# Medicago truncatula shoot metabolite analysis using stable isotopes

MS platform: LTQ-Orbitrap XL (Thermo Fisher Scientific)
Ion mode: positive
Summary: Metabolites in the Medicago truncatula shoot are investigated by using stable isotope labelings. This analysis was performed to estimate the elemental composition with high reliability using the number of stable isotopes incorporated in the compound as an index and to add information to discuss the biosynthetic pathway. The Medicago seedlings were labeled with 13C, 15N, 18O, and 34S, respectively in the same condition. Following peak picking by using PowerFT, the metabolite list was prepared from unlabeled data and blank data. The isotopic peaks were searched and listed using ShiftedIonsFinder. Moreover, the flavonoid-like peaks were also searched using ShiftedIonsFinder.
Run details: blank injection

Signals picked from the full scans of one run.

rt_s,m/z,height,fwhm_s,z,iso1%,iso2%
1485,184.986,6.5e4,9,-,-,-
1485,128.951,6.0e4,12,-,-,-
1485,464.374,5.8e4,12,-,-,-
1485,112.018,5.6e4,9,-,-,-
1485,147.031,5.1e4,12,-,-,-
1485,245.988,5.0e4,9,-,-,-
1485,195.091,4.7e4,12,-,-,-
1488,125.986,3.6e5,16,-,-,-
1499,352.233,4.4e4,74,1,17,-
1504,167.013,4.5e5,14,-,-,-
1511,158.003,2.1e5,202,-,-,-
1530,110.020,6.3e4,753,-,-,-
1542,102.034,3.8e5,26,-,-,-
1542,184.003,1.6e5,75,-,-,-
1542,113.964,4.7e4,1074,-,-,-
1549,287.233,4.3e4,10,-,-,-
1559,167.013,4.7e5,10,-,-,-
1559,125.986,3.0e5,19,-,-,-
1566,102.034,3.6e5,41,-,-,-
1566,102.536,4.2e4,824,-,-,-
1583,155.060,6.6e4,12,-,-,-
1593,167.013,4.9e5,48,-,-,-
1598,102.034,3.4e5,14,-,-,-
1600,125.986,3.1e5,19,-,-,-
1600,163.133,1.3e5,603,-,-,-
1607,274.165,4.8e4,36,-,-,-
1619,102.034,3.5e5,22,-,-,-
1622,302.196,6.6e4,36,1,23,-
1634,331.209,4.9e4,29,1,20,-
1636,309.227,5.4e4,26,1,17,-
1638,171.149,3.7e5,17,-,-,-
1650,207.159,7.5e5,14,1,12,-
1650,224.186,4.8e5,14,1,12,-
1650,229.141,2.4e5,14,1,11,-
1650,252.217,2.0e5,12,1,13,-
1657,171.149,3.6e5,27,-,-,-
1660,216.160,7.6e4,12,-,-,-
1662,102.034,3.5e5,45,-,-,-
1664,290.196,6.9e4,36,1,15,-
1694,102.034,3.4e5,51,-,-,-
1694,125.986,2.9e5,10,-,-,-
1711,167.013,5.3e5,37,-,-,-
1711,125.986,3.6e5,19,-,-,-
1728,167.013,4.5e5,38,-,-,-
1728,125.986,2.8e5,14,-,-,-
1747,207.124,1.0e5,29,1,10,-
1749,102.034,3.2e5,17,-,-,-
1754,171.149,3.1e5,35,-,-,-
1754,295.152,6.0e4,22,1,16,-
1754,318.228,5.7e4,25,1,18,-
1757,167.013,4.0e5,39,-,-,-
1759,102.034,3.2e5,10,-,-,-
1759,125.986,2.8e5,20,-,-,-
1766,102.034,3.2e5,12,-,-,-
1779,171.149,2.9e5,10,-,-,-
1784,102.034,3.4e5,15,-,-,-
1789,171.149,3.0e5,67,-,-,-
1801,230.175,1.0e5,12,-,-,-
1803,346.223,4.8e4,82,-,-,-
1811,102.034,3.4e5,10,-,-,-
1813,315.264,7.0e4,12,-,-,-
1818,102.034,3.2e5,25,-,-,-
1838,325.249,9.9e4,12,-,-,-
1838,347.231,5.7e4,10,-,-,-
1850,195.088,4.5e5,62,-,-,-
1855,171.149,3.0e5,10,-,-,-
1860,216.196,5.8e4,10,-,-,-
1865,171.149,2.9e5,597,-,-,-
1870,102.034,3.3e5,30,-,-,-
1875,334.223,5.9e4,47,-,-,-
1875,306.191,5.0e4,39,-,-,-
1878,311.147,5.5e4,37,1,16,-
1882,102.034,3.3e5,22,-,-,-
1882,282.222,6.3e4,2373,-,-,-
1887,361.186,4.8e4,12,-,-,-
1902,271.275,4.6e4,10,-,-,-
1912,102.034,3.0e5,12,-,-,-
1919,195.088,3.9e5,29,-,-,-
1922,285.290,4.6e4,10,-,-,-
1934,102.034,3.2e5,21,-,-,-
1936,244.191,8.1e5,11,1,14,-
1936,226.180,2.1e5,11,1,12,-
1936,266.173,1.3e5,11,-,-,-
1948,408.223,5.5e4,27,-,-,-
1958,102.034,2.9e5,109,-,-,-
1972,334.186,7.2e4,17,-,-,-
1975,362.218,7.3e4,85,1,17,-
1975,339.142,5.4e4,15,-,-,-
1975,288.254,4.3e4,7,-,-,-
1982,167.013,3.9e5,441,-,-,-
2004,195.088,1.5e6,10,1,8,-
2004,235.181,4.0e5,10,-,-,-
2004,186.956,2.9e5,10,-,-,-
2004,132.004,2.8e5,10,-,-,-
2004,158.961,2.3e5,10,-,-,-
2004,158.003,2.3e5,10,-,-,-
2004,173.030,2.3e5,10,-,-,-
2004,111.020,1.1e5,10,-,-,-
2004,201.008,1.1e5,10,-,-,-
2004,471.247,1.0e5,10,-,-,-
2004,199.988,7.5e4,10,-,-,-
2004,227.983,6.0e4,10,-,-,-
2004,199.030,4.4e4,17,-,-,-
2004,236.939,4.1e4,10,-,-,-
2004,434.305,4.1e4,14,-,-,-
2006,304.285,5.3e4,10,-,-,-
2023,244.264,6.8e4,10,-,-,-
2026,322.186,1.2e5,29,1,14,-
2026,350.218,1.1e5,34,-,-,-
2026,327.142,8.9e4,31,1,14,-
2026,364.233,7.0e4,63,1,21,-
2031,401.179,5.6e4,38,1,19,-
2035,304.285,6.2e4,10,-,-,-
2047,408.260,6.3e4,76,-,-,-
2055,228.269,2.2e5,12,1,19,-
2067,385.184,8.5e4,93,-,-,-
2081,380.228,8.0e4,62,-,-,-
2085,343.296,9.6e5,12,1,19,-
2085,240.233,5.4e4,14,-,-,-
2088,102.034,2.7e5,33,-,-,-
2116,412.291,5.6e4,26,1,23,-
2116,163.112,4.2e4,16,-,-,-
2130,404.320,4.7e4,423,1,21,-
2137,102.034,2.9e5,453,-,-,-
2149,223.064,2.0e5,16,-,-,-
2165,228.196,2.7e5,21,1,14,-
2165,250.178,8.6e4,21,1,13,-
2172,255.159,1.9e5,14,-,-,-
2172,272.186,7.8e4,14,-,-,-
2172,300.217,4.7e4,11,-,-,-
2174,395.223,7.9e4,333,1,19,-
2176,355.230,6.9e4,423,-,-,-
2179,426.289,6.8e4,524,1,23,-
2183,125.986,2.5e5,475,-,-,-
2183,383.176,7.1e4,11,1,14,-
2183,285.066,4.4e4,20,-,-,-
2185,270.102,4.7e4,16,-,-,-
2187,390.268,4.6e4,162,-,-,-
2214,266.233,5.5e5,18,1,16,-
2214,173.154,7.7e4,18,-,-,-
2216,249.206,1.9e6,18,1,15,1
2216,271.188,1.0e6,20,1,15,-
2216,294.264,8.5e4,18,-,-,-
2230,158.154,6.7e4,15,-,-,-
2230,318.192,4.4e4,73,-,-,-
2235,373.241,5.2e4,564,-,-,-
2243,351.215,4.2e4,535,-,-,-
2248,226.155,8.0e4,360,-,-,-
2252,549.080,8.9e4,13,-,-,-
2252,369.189,5.9e4,15,-,-,-
2254,364.234,6.4e4,20,-,-,-
2272,304.300,4.8e4,9,-,-,-
2276,364.270,4.9e4,307,-,-,-
2287,382.244,7.5e4,17,-,-,-
2289,510.292,4.4e4,116,-,-,-
2298,408.278,5.1e4,471,-,-,-
2317,235.181,1.2e5,9,-,-,-
2317,471.247,7.1e4,133,-,-,-
2321,346.332,1.1e5,11,-,-,-
2328,389.158,8.0e4,13,-,-,-
2328,384.202,6.6e4,11,-,-,-
2330,436.255,7.6e4,154,1,26,-
2334,389.739,4.7e4,328,-,-,-
2342,329.006,4.8e4,17,-,-,-
2342,327.009,4.7e4,19,-,-,-
2365,255.196,6.1e4,19,-,-,-
2378,376.288,7.2e4,486,-,-,-
2378,526.287,6.5e4,35,1,23,-
2378,531.242,5.5e4,39,-,-,-
2382,346.259,5.4e4,379,-,-,-
2386,397.239,1.1e5,39,1,14,-
2386,582.378,7.5e4,1001,-,-,-
2388,357.246,1.3e5,43,1,21,-
2390,497.237,6.4e4,16,1,24,-
2390,492.281,4.5e4,53,-,-,-
2394,420.260,5.2e4,259,-,-,-
2394,295.227,4.9e4,353,-,-,-
2396,371.327,2.4e5,14,1,29,-
2402,452.250,1.2e5,18,1,24,-
2414,440.286,9.8e4,22,1,24,-
2422,103.050,9.1e4,1563,-,-,-
2424,457.205,7.1e4,38,-,-,-
2428,517.205,8.2e4,14,1,25,-
2428,372.348,7.9e4,12,-,-,-
2437,313.238,4.2e4,34,-,-,-
2439,378.213,1.1e5,14,1,15,-
2442,343.267,4.4e5,93,1,20,-
2442,383.259,2.5e5,34,1,21,-
2444,332.332,4.1e4,8,-,-,-
2446,284.332,3.1e5,10,1,22,-
2448,741.527,2.7e5,497,-,-,-
2452,382.247,5.8e4,96,-,-,-
2452,437.245,4.4e4,420,-,-,-
2462,235.133,4.2e4,18,-,-,-
2466,359.262,1.2e5,512,-,-,-
2466,394.244,6.7e4,554,-,-,-
2466,742.528,5.7e4,418,-,-,-
2478,398.763,1.7e5,486,2,53,-
2482,382.247,6.2e4,32,-,-,-
2486,740.524,5.9e5,529,-,-,-
